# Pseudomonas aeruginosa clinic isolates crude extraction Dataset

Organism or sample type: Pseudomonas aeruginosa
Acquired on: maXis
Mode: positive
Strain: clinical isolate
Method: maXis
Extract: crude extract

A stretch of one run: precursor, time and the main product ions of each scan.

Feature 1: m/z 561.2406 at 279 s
> (217.1127,26)
> (244.1218,25)
> (388.8825,23)
> (480.4680,24)
> (498.4801,62)
> (498.9792,51)
> (499.4844,21)
> (507.5047,44)
> (559.1737,21)
> (561.2385,100)

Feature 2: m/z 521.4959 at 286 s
> (169.2006,18)
> (260.1588,100)
> (261.1589,62)
> (381.8514,18)
> (424.4616,27)
> (442.4742,27)
> (450.9669,19)
> (480.4778,37)
> (498.4826,27)
> (507.9834,24)

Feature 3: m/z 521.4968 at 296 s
> (258.1424,19)
> (259.1436,16)
> (260.1568,100)
> (261.1609,30)
> (281.1357,13)
> (424.4612,10)
> (424.4690,9)
> (442.4707,14)
> (480.4688,13)
> (498.4848,15)

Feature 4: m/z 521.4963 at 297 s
> (260.1574,100)
> (261.1627,28)
> (395.4770,10)
> (442.4744,11)
> (451.4811,10)
> (461.0117,7)
> (475.3082,6)
> (498.4797,20)
> (498.9866,8)
> (507.4891,9)

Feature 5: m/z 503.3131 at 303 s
> (244.1634,100)
> (245.1677,20)
> (246.1685,6)
> (260.1574,49)
> (261.1607,13)

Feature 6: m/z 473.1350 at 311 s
> (223.0838,19)
> (242.9051,15)
> (281.2024,20)
> (325.8432,14)
> (333.8118,14)
> (400.9310,14)
> (409.1634,52)
> (410.1691,31)
> (428.8351,13)
> (473.1344,100)

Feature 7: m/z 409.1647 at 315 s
> (214.9159,13)
> (292.8921,21)
> (316.8389,15)
> (321.2004,46)
> (322.2087,16)
> (334.8566,19)
> (339.2090,88)
> (340.2131,39)
> (357.2216,20)
> (409.1636,100)

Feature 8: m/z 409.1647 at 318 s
> (316.8430,14)
> (321.1032,16)
> (321.2023,100)
> (322.2059,31)
> (334.8549,27)
> (339.2096,61)
> (341.2280,21)
> (352.8604,24)
> (357.2249,23)
> (409.1660,90)

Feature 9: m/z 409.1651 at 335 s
> (273.0275,3)
> (316.8429,3)
> (321.2018,8)
> (334.8527,3)
> (339.2115,15)
> (343.2057,4)
> (345.0432,4)
> (352.8692,5)
> (357.2213,4)
> (409.1651,100)

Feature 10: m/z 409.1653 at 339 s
> (316.8402,22)
> (316.8449,21)
> (321.2035,32)
> (322.2091,55)
> (334.8563,35)
> (339.2113,79)
> (341.2293,37)
> (352.8619,23)
> (370.8662,65)
> (409.1650,100)

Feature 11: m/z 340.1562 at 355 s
> (211.0792,16)
> (227.0882,17)
> (245.0997,12)
> (251.9025,12)
> (278.8931,13)
> (301.1775,11)
> (321.2024,12)
> (322.3031,100)
> (323.3042,23)
> (338.2943,32)

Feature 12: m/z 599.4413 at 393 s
> (286.1739,8)
> (289.1934,7)
> (298.2089,26)
> (299.2076,14)
> (300.2245,100)
> (301.2286,37)
> (302.2303,13)
> (315.2053,7)
> (511.7703,7)
> (543.2657,7)

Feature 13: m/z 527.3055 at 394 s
> (169.0431,12)
> (211.0806,16)
> (211.1246,60)
> (212.1305,15)
> (297.1214,10)
> (357.1785,48)
> (358.1826,18)
> (381.2508,76)
> (382.2473,24)
> (527.3080,100)

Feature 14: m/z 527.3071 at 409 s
> (211.1254,50)
> (357.1800,60)
> (358.1811,14)
> (381.2509,71)
> (382.2578,20)
> (385.1808,13)
> (411.1961,22)
> (439.2253,12)
> (509.3033,9)
> (527.3065,100)

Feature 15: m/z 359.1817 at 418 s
> (185.0077,100)
> (203.0162,45)
> (237.1110,36)
> (245.1008,43)
> (255.1208,41)
> (263.1095,35)
> (273.1317,40)
> (287.1060,48)
> (315.1893,44)
> (316.1880,36)

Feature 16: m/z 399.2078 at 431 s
> (135.1182,24)
> (157.9945,17)
> (159.0031,100)
> (175.0510,18)
> (181.1534,20)
> (238.8886,18)
> (255.0152,21)
> (256.8895,17)
> (313.1669,31)
> (397.1087,19)

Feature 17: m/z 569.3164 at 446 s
> (171.0633,8)
> (211.0540,14)
> (211.1246,16)
> (229.0626,15)
> (381.2489,18)
> (382.2557,11)
> (399.1878,50)
> (400.1913,18)
> (567.3327,9)
> (569.3148,100)

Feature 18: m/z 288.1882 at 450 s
> (146.0579,12)
> (174.0483,11)
> (175.0579,69)
> (176.0632,16)
> (186.0499,53)
> (188.0649,15)
> (189.0723,11)
> (202.0797,10)
> (286.1739,23)
> (288.1879,100)

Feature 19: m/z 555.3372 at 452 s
> (169.0422,6)
> (187.0528,5)
> (211.1248,22)
> (239.1536,12)
> (357.1766,48)
> (358.1827,5)
> (385.2076,10)
> (409.2822,35)
> (410.2863,12)
> (555.3370,100)

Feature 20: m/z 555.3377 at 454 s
> (171.0685,18)
> (211.1314,22)
> (270.1760,24)
> (302.1998,29)
> (385.2140,20)
> (409.2796,19)
> (536.3090,18)
> (537.3372,38)
> (553.3456,18)
> (555.3341,100)

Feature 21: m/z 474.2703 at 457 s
> (175.1060,23)
> (202.1168,41)
> (220.1299,44)
> (232.1701,21)
> (238.1367,39)
> (302.1311,27)
> (362.1448,48)
> (363.1538,24)
> (414.2490,38)
> (474.2688,100)

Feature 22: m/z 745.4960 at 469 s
> (295.1868,20)
> (313.1990,12)
> (369.2202,15)
> (387.2285,16)
> (415.2263,100)
> (416.2297,25)
> (433.2362,16)
> (607.4426,10)
> (625.4574,16)
> (626.4608,11)

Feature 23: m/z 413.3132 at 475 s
> (240.9250,10)
> (295.1804,15)
> (313.1981,11)
> (325.7426,9)
> (331.2067,10)
> (344.9101,10)
> (352.8603,12)
> (368.8819,12)
> (370.8723,12)
> (413.3120,100)

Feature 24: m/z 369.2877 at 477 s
> (156.1707,29)
> (159.0648,35)
> (162.0514,32)
> (220.0933,30)
> (252.0792,29)
> (252.3129,32)
> (291.0464,35)
> (339.2032,33)
> (359.8632,30)
> (369.2874,100)

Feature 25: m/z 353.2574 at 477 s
> (99.0611,79)
> (110.9723,65)
> (185.0803,100)
> (235.0551,69)
> (240.9096,68)
> (270.9051,75)
> (274.8842,65)
> (291.8988,69)
> (294.9140,84)
> (309.0851,69)

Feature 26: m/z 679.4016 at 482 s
> (270.2736,13)
> (323.0628,10)
> (330.2345,11)
> (396.2411,11)
> (421.2509,10)
> (484.1473,12)
> (496.8737,10)
> (622.5031,10)
> (677.4950,10)
> (679.4017,100)

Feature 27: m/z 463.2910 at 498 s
> (269.1336,22)
> (295.1890,37)
> (313.1920,76)
> (314.2097,22)
> (331.2002,30)
> (332.2204,24)
> (351.1691,77)
> (390.1671,22)
> (461.3180,25)
> (463.2886,100)

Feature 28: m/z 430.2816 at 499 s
> (64.0669,8)
> (129.9865,8)
> (161.1311,8)
> (311.1552,9)
> (318.1583,71)
> (319.1646,13)
> (394.1533,8)
> (427.3277,12)
> (428.3341,8)
> (430.2827,100)

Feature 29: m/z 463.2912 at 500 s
> (114.0993,7)
> (239.0469,6)
> (295.1880,10)
> (313.1956,11)
> (331.2061,20)
> (351.1665,70)
> (352.1702,8)
> (443.1518,9)
> (461.3134,10)
> (463.2923,100)

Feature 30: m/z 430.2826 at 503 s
> (122.0958,8)
> (166.0844,8)
> (271.1507,9)
> (318.1604,82)
> (319.1617,13)
> (319.1868,9)
> (321.1886,8)
> (323.8283,9)
> (341.2186,9)
> (430.2798,100)

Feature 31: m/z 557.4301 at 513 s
> (378.2795,100)
> (378.7815,42)
> (379.2830,11)
> (379.7767,6)
> (380.2755,4)
> (387.2871,6)

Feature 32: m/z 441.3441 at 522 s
> (249.0755,13)
> (265.0669,13)
> (267.2736,13)
> (320.8999,14)
> (323.2148,28)
> (341.2287,14)
> (359.2411,16)
> (415.2751,14)
> (418.3166,14)
> (441.3398,100)

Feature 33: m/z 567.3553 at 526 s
> (226.9422,23)
> (266.7828,8)
> (277.1718,100)
> (278.1739,19)
> (279.1853,24)
> (313.1740,15)
> (327.1515,68)
> (328.1563,14)
> (329.1629,10)
> (565.3303,8)

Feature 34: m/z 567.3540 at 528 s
> (226.9439,11)
> (277.1703,100)
> (278.1749,22)
> (279.1863,13)
> (313.1772,7)
> (327.1515,81)
> (328.1550,16)
> (329.1471,11)
> (565.3706,7)
> (567.3497,11)

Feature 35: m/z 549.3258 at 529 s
> (183.0564,14)
> (207.0580,12)
> (225.0696,35)
> (226.0747,20)
> (281.1336,16)
> (377.1843,10)
> (437.1999,21)
> (489.3081,44)
> (493.2592,10)
> (549.3257,100)

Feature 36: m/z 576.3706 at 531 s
> (166.0793,9)
> (234.0559,9)
> (292.1197,10)
> (380.2748,10)
> (385.7518,9)
> (395.7107,9)
> (398.8744,11)
> (461.5199,10)
> (573.4041,14)
> (576.3674,100)

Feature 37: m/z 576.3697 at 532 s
> (120.1193,18)
> (131.0818,17)
> (133.0843,19)
> (414.8388,25)
> (422.8117,18)
> (460.8308,19)
> (530.8203,20)
> (533.2197,17)
> (573.4131,36)
> (576.3661,100)

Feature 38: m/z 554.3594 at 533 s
> (166.0870,8)
> (185.0758,18)
> (211.0850,9)
> (281.1356,8)
> (480.3253,8)
> (491.3195,10)
> (528.9843,9)
> (551.3423,94)
> (552.3431,52)
> (554.3591,100)

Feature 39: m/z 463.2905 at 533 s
> (158.0561,15)
> (295.1087,21)
> (302.8884,12)
> (328.9525,13)
> (351.1717,56)
> (367.7733,12)
> (375.8389,14)
> (444.1582,12)
> (456.1090,12)
> (463.2878,100)

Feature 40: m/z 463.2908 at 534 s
> (129.9842,12)
> (141.0489,14)
> (239.0454,11)
> (240.9250,14)
> (305.0315,12)
> (351.1672,41)
> (352.1713,19)
> (397.1681,12)
> (406.2894,11)
> (463.2917,100)

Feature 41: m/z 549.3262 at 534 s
> (167.0676,21)
> (183.0602,26)
> (225.0713,38)
> (281.1427,17)
> (319.1848,16)
> (489.3019,20)
> (491.3173,19)
> (546.3607,20)
> (547.3578,30)
> (549.3261,100)

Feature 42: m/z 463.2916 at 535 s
> (129.9842,8)
> (161.0932,8)
> (191.0731,8)
> (209.1868,8)
> (239.0515,15)
> (351.1679,67)
> (359.2333,8)
> (407.2272,14)
> (457.9332,9)
> (463.2908,100)

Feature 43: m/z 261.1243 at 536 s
> (123.0141,8)
> (146.0555,16)
> (147.0622,14)
> (153.0224,9)
> (175.0576,100)
> (176.0628,41)
> (188.0638,24)
> (189.0841,9)
> (198.7817,9)
> (247.1080,8)

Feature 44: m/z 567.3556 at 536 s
> (151.0701,5)
> (158.9581,7)
> (226.9431,16)
> (277.1702,100)
> (278.1728,18)
> (279.1834,8)
> (327.1527,41)
> (329.1637,10)
> (533.3512,6)
> (567.3521,7)

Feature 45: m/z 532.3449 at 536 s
> (161.1361,8)
> (255.1495,15)
> (273.1638,13)
> (312.1454,8)
> (327.2172,12)
> (337.2742,8)
> (473.1898,7)
> (530.2705,11)
> (530.3514,10)
> (532.3425,100)

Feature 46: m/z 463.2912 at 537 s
> (105.0667,14)
> (140.9531,14)
> (206.9890,14)
> (324.2293,14)
> (325.6743,14)
> (328.9525,14)
> (351.1660,28)
> (353.1856,16)
> (362.2404,13)
> (463.2915,100)

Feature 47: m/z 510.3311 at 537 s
> (135.1043,8)
> (226.9426,9)
> (258.1407,7)
> (285.2829,6)
> (299.1579,6)
> (305.9145,8)
> (337.1890,6)
> (443.3872,7)
> (507.3321,11)
> (510.3344,100)

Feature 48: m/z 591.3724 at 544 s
> (226.9595,4)
> (326.8671,4)
> (327.2323,5)
> (400.1744,5)
> (461.2366,8)
> (466.2150,5)
> (479.2483,22)
> (524.3146,4)
> (543.5113,4)
> (591.3696,100)

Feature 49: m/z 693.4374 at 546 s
> (211.0840,8)
> (279.0716,7)
> (385.2363,7)
> (437.1956,7)
> (505.3275,8)
> (505.3575,18)
> (552.4762,7)
> (691.1342,10)
> (691.4291,7)
> (693.4388,100)

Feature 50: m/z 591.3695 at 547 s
> (130.9908,8)
> (349.1118,9)
> (418.8660,8)
> (461.2401,12)
> (462.2423,11)
> (479.2499,24)
> (480.2499,13)
> (513.7654,10)
> (560.1966,9)
> (591.3730,100)

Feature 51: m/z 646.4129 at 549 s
> (280.1480,6)
> (339.2081,5)
> (479.3135,9)
> (532.2633,6)
> (535.2752,6)
> (573.3463,5)
> (586.3896,12)
> (590.3881,6)
> (644.3984,20)
> (646.4158,100)

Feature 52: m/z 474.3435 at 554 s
> (153.0508,25)
> (171.0616,8)
> (222.9797,11)
> (305.1660,8)
> (360.2034,7)
> (362.2181,51)
> (365.1913,21)
> (417.2751,7)
> (472.3229,10)
> (474.3444,100)

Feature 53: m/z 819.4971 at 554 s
> (226.9461,12)
> (362.9175,4)
> (413.2544,27)
> (414.2615,4)
> (429.2293,100)
> (430.2328,40)
> (431.2282,15)
> (432.2311,4)

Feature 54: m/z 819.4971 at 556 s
> (226.9463,25)
> (323.8498,11)
> (362.9211,11)
> (413.2540,25)
> (414.2584,11)
> (429.2289,100)
> (430.2281,60)
> (431.2389,21)
> (453.2455,13)
> (477.3059,11)

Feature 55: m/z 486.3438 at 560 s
> (144.9698,3)
> (230.1077,3)
> (260.2220,3)
> (262.0979,12)
> (263.0952,3)
> (328.8479,3)
> (346.2300,3)
> (374.2201,51)
> (375.2204,17)
> (486.3434,100)

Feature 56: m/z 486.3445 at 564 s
> (190.8010,4)
> (223.1045,5)
> (244.0875,6)
> (262.0949,11)
> (374.2201,68)
> (375.2217,12)
> (376.2244,8)
> (387.1868,5)
> (439.6758,4)
> (486.3439,100)

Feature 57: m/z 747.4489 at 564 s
> (226.9459,7)
> (318.1645,7)
> (469.9158,5)
> (568.7880,6)
> (685.4505,8)
> (700.3663,5)
> (742.9657,6)
> (744.4435,17)
> (745.4722,12)
> (747.4452,100)

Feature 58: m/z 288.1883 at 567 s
> (146.0541,17)
> (147.0620,12)
> (175.0576,87)
> (176.0600,11)
> (186.0489,60)
> (187.0540,14)
> (188.0652,16)
> (189.0713,18)
> (286.1754,21)
> (288.1871,100)

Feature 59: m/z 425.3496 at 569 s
> (153.1282,12)
> (222.9074,23)
> (235.1222,12)
> (262.9049,12)
> (282.8992,13)
> (342.8297,12)
> (377.8390,13)
> (401.9988,14)
> (406.0769,13)
> (425.3496,100)

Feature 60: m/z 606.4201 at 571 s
> (276.1538,22)
> (277.1551,9)
> (304.1481,14)
> (322.1567,100)
> (323.1618,16)
> (388.2733,13)
> (434.2788,29)
> (435.2800,21)
> (546.3962,8)
> (606.4214,12)

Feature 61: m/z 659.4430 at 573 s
> (226.9487,19)
> (234.0833,17)
> (239.0837,30)
> (240.0872,20)
> (480.8137,23)
> (577.4485,18)
> (593.3884,18)
> (599.4254,32)
> (600.4205,21)
> (659.4443,100)

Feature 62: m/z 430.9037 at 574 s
> (95.0792,17)
> (136.8182,15)
> (158.9582,100)
> (184.8909,13)
> (200.0626,16)
> (203.0530,14)
> (220.8020,20)
> (226.9480,28)
> (410.2360,16)
> (429.3105,16)

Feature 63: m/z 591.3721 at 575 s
> (175.0315,5)
> (177.0832,5)
> (211.0533,6)
> (213.0688,8)
> (285.1265,9)
> (479.2472,8)
> (481.2646,11)
> (531.3531,6)
> (588.3745,4)
> (591.3713,100)

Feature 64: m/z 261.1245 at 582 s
> (146.0543,16)
> (147.0667,34)
> (161.0452,11)
> (164.1139,10)
> (175.0581,100)
> (176.0627,25)
> (187.0827,11)
> (188.0658,20)
> (189.0735,20)
> (261.1223,19)

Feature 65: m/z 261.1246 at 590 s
> (118.0615,11)
> (147.0632,16)
> (175.0568,100)
> (176.0618,35)
> (188.0635,30)
> (189.0698,12)
> (190.0748,11)
> (247.1236,16)
> (248.1220,19)
> (261.1224,24)

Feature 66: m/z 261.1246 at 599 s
> (130.0613,12)
> (147.0663,14)
> (156.9546,11)
> (160.0698,11)
> (175.0588,100)
> (176.0642,27)
> (179.1431,13)
> (188.0628,33)
> (248.1288,18)
> (261.1264,29)

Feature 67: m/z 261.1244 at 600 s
> (59.0094,14)
> (145.0776,18)
> (146.0548,19)
> (174.0523,15)
> (174.1232,17)
> (174.9457,17)
> (175.0579,100)
> (176.0624,24)
> (188.0679,31)
> (261.1221,19)

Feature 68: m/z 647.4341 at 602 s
> (226.9442,6)
> (242.9155,6)
> (308.8906,4)
> (398.8723,7)
> (466.8542,6)
> (516.2480,3)
> (517.3027,4)
> (535.3112,4)
> (624.7382,3)
> (647.4324,100)

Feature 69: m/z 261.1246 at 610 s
> (63.9475,9)
> (158.0529,12)
> (167.2193,10)
> (175.0576,100)
> (176.0639,27)
> (188.0647,29)
> (207.0089,9)
> (246.0959,10)
> (248.1237,9)
> (261.1238,40)

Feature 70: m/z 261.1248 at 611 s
> (136.1049,12)
> (146.0570,15)
> (147.0669,19)
> (175.0573,100)
> (176.0621,26)
> (188.0671,14)
> (189.0732,20)
> (200.1019,19)
> (248.1250,13)
> (261.1239,46)

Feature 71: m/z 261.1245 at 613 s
> (108.1471,14)
> (113.9718,12)
> (146.0585,12)
> (147.0641,29)
> (162.0488,12)
> (170.1462,13)
> (175.0582,100)
> (176.0597,17)
> (188.0636,22)
> (202.0828,12)

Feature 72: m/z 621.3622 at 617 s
> (263.1895,12)
> (313.1728,100)
> (314.1765,21)
> (315.1673,5)
> (553.3763,79)
> (554.3816,21)
> (555.3748,7)

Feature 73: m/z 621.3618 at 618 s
> (263.1910,7)
> (313.1727,100)
> (314.1767,16)
> (315.1682,4)
> (553.3764,66)
> (554.3780,23)
> (555.3792,6)

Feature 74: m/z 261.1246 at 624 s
> (146.0598,52)
> (147.0643,20)
> (152.1404,20)
> (175.0584,100)
> (176.0619,41)
> (188.0645,33)
> (189.0726,30)
> (233.0947,20)
> (249.1539,21)
> (261.1229,83)

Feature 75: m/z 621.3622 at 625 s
> (211.1331,7)
> (226.9433,10)
> (313.1718,100)
> (314.1760,35)
> (315.1594,10)
> (316.1735,8)
> (553.3746,62)
> (554.3835,38)
> (555.3843,10)
> (621.3672,8)

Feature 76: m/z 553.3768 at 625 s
> (263.1903,7)
> (313.1730,100)
> (314.1753,20)
> (553.3749,25)

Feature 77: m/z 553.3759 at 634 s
> (158.9629,5)
> (263.1922,7)
> (312.1664,8)
> (313.1719,100)
> (314.1764,17)
> (315.1708,4)
> (551.3415,10)
> (553.3743,30)

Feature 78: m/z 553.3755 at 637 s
> (226.9463,6)
> (250.1910,4)
> (263.1913,6)
> (264.1947,5)
> (313.1730,100)
> (314.1770,16)
> (315.1687,14)
> (551.3383,8)
> (553.3764,20)

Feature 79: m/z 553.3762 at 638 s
> (216.9413,6)
> (260.1739,5)
> (263.1923,23)
> (307.2623,5)
> (312.1636,14)
> (313.1728,100)
> (314.1761,22)
> (315.1677,5)
> (551.3462,8)
> (553.3688,22)

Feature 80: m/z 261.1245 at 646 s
> (78.9313,14)
> (94.0617,15)
> (134.0613,15)
> (175.0573,100)
> (176.0614,16)
> (188.0621,23)
> (189.0722,24)
> (224.7504,14)
> (245.1109,16)
> (261.1234,29)

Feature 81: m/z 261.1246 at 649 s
> (64.0207,14)
> (113.8805,15)
> (137.1068,13)
> (147.0663,23)
> (175.0579,100)
> (188.0636,25)
> (189.0672,22)
> (190.0845,13)
> (208.0433,14)
> (261.1237,87)

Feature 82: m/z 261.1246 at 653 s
> (110.1336,14)
> (147.0621,14)
> (170.0761,12)
> (175.0589,100)
> (176.0577,14)
> (222.1340,12)
> (247.1198,13)
> (248.1189,19)
> (258.1374,11)
> (261.1210,38)

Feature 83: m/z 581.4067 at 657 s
> (158.9569,13)
> (291.2274,15)
> (313.1721,100)
> (314.1750,29)
> (341.2038,66)
> (342.2065,15)
> (343.2056,13)
> (578.4243,22)
> (579.4286,14)
> (581.4069,49)

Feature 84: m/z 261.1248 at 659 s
> (146.0581,16)
> (147.0644,34)
> (158.0579,17)
> (175.0578,100)
> (176.0621,63)
> (188.0607,36)
> (215.1112,16)
> (248.1254,33)
> (249.1277,16)
> (261.1233,27)

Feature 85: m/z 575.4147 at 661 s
> (158.9619,5)
> (226.9496,4)
> (351.1658,4)
> (352.8530,3)
> (374.1633,3)
> (463.2910,32)
> (464.2944,5)
> (558.5500,3)
> (565.8742,3)
> (575.4148,100)

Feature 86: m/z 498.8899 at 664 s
> (90.9731,22)
> (158.8441,11)
> (158.9601,100)
> (160.9644,12)
> (167.0367,12)
> (226.9462,58)
> (227.9554,14)
> (455.2895,10)
> (496.3262,14)
> (496.8178,20)

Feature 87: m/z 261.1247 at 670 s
> (133.0499,28)
> (146.0584,26)
> (162.0504,14)
> (175.0585,100)
> (176.0591,31)
> (188.0667,30)
> (203.0785,15)
> (245.1107,21)
> (246.1084,14)
> (261.1264,47)

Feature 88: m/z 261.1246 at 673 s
> (49.9234,15)
> (159.0849,15)
> (175.0581,100)
> (186.0476,16)
> (186.8406,16)
> (188.0635,19)
> (189.0738,16)
> (246.1070,15)
> (246.9922,18)
> (261.1222,50)

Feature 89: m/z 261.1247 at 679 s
> (99.1264,14)
> (147.0640,22)
> (175.0600,100)
> (176.0639,20)
> (188.0628,30)
> (236.1175,14)
> (245.1202,23)
> (246.1084,20)
> (248.1266,14)
> (261.1230,46)

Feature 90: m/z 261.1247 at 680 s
> (111.9361,13)
> (142.0627,15)
> (147.0625,22)
> (175.0561,100)
> (176.0642,31)
> (221.9058,16)
> (230.1499,12)
> (233.0983,13)
> (257.2147,13)
> (261.1253,37)

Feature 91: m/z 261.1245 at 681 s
> (110.0835,19)
> (120.0386,19)
> (122.0914,20)
> (147.0627,31)
> (159.0623,23)
> (175.0570,100)
> (176.0637,20)
> (233.0801,21)
> (245.1046,35)
> (261.1284,92)

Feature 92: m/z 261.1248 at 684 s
> (134.0544,31)
> (143.1530,13)
> (164.9456,16)
> (175.0587,100)
> (176.0672,12)
> (188.0634,17)
> (189.0712,24)
> (248.1273,21)
> (257.7253,12)
> (261.1218,43)

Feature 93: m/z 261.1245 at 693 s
> (98.9462,14)
> (158.8642,22)
> (175.0580,100)
> (176.0585,36)
> (188.0678,39)
> (189.0715,15)
> (202.0848,15)
> (234.1228,22)
> (248.1361,15)
> (261.1266,50)

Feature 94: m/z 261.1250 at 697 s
> (110.0439,22)
> (146.0542,36)
> (149.8161,22)
> (150.0134,24)
> (174.9088,27)
> (175.0588,100)
> (188.0710,31)
> (247.1311,31)
> (248.1285,68)
> (261.1242,69)

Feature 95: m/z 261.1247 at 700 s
> (118.0593,14)
> (147.0632,17)
> (162.0474,13)
> (175.0585,100)
> (187.0473,14)
> (189.0765,14)
> (199.7757,17)
> (246.0023,16)
> (259.1306,17)
> (261.1234,27)

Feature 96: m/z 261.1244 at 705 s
> (78.0414,14)
> (104.0517,20)
> (118.0637,14)
> (147.0626,41)
> (175.0591,100)
> (176.0602,23)
> (184.0156,14)
> (188.0634,27)
> (202.1555,13)
> (261.1258,30)

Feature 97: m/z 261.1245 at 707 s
> (107.9342,22)
> (116.9231,22)
> (175.0577,92)
> (176.0638,32)
> (188.0636,35)
> (189.0698,37)
> (234.1015,22)
> (235.1282,23)
> (245.1046,36)
> (261.1230,100)

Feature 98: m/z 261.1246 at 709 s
> (175.0578,100)
> (176.0682,21)
> (177.0646,11)
> (188.0634,34)
> (198.2464,10)
> (201.0625,13)
> (236.8485,11)
> (247.1204,10)
> (248.1314,11)
> (261.1245,30)

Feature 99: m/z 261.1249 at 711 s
> (155.8079,15)
> (175.0035,13)
> (175.0585,100)
> (176.0620,31)
> (188.0661,18)
> (189.0691,20)
> (232.1033,12)
> (245.1109,16)
> (246.1021,19)
> (261.1218,91)

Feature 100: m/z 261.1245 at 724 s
> (110.0919,16)
> (147.0631,29)
> (174.9141,16)
> (175.0585,100)
> (186.0518,20)
> (189.0702,16)
> (245.1118,34)
> (247.1277,24)
> (249.1319,17)
> (261.1225,67)

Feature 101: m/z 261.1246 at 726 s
> (109.0965,16)
> (146.0533,17)
> (147.0659,18)
> (173.0644,17)
> (175.0592,100)
> (176.0628,45)
> (188.0662,28)
> (247.1187,16)
> (248.1207,34)
> (261.1240,46)

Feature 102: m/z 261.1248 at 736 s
> (131.0567,13)
> (138.0891,12)
> (146.0543,13)
> (175.0575,100)
> (188.0602,13)
> (189.0776,14)
> (194.0900,17)
> (208.2069,13)
> (248.1203,26)
> (261.1241,72)

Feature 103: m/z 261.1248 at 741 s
> (95.9656,13)
> (162.0513,19)
> (175.0581,100)
> (176.0637,30)
> (188.0683,27)
> (201.0625,14)
> (246.1047,17)
> (248.1246,19)
> (259.1290,13)
> (261.1242,56)

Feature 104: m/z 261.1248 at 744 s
> (109.0010,16)
> (134.0567,17)
> (147.0608,18)
> (148.0696,17)
> (162.0513,16)
> (175.0589,100)
> (176.0596,29)
> (192.0062,16)
> (239.0053,18)
> (261.1243,57)

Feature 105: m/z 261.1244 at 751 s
> (117.0178,28)
> (146.0582,75)
> (166.8131,30)
> (175.0580,100)
> (176.0626,86)
> (222.0421,34)
> (232.1033,27)
> (243.1106,30)
> (246.1052,40)
> (261.1226,94)

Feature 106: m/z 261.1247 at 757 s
> (175.0596,100)
> (176.0624,32)
> (189.0812,15)
> (194.8750,13)
> (230.0955,13)
> (231.1013,15)
> (248.1189,25)
> (256.9722,13)
> (258.1182,13)
> (261.1251,38)

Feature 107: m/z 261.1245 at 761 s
> (119.0816,19)
> (160.0421,26)
> (162.0665,23)
> (175.0580,100)
> (182.0727,21)
> (188.0633,32)
> (202.0768,21)
> (232.1033,34)
> (248.1229,22)
> (261.1242,74)

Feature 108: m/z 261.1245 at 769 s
> (146.0570,20)
> (147.0621,16)
> (174.0575,17)
> (175.0582,100)
> (176.0605,26)
> (189.0728,24)
> (218.1147,15)
> (247.1222,25)
> (248.1224,22)
> (261.1224,41)

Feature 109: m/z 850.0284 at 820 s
> (422.0226,14)
> (495.0545,12)
> (496.0511,17)
> (537.0918,16)
> (552.3059,13)
> (588.6927,13)
> (730.1718,17)
> (807.9808,100)
> (808.9810,36)
> (815.0213,14)
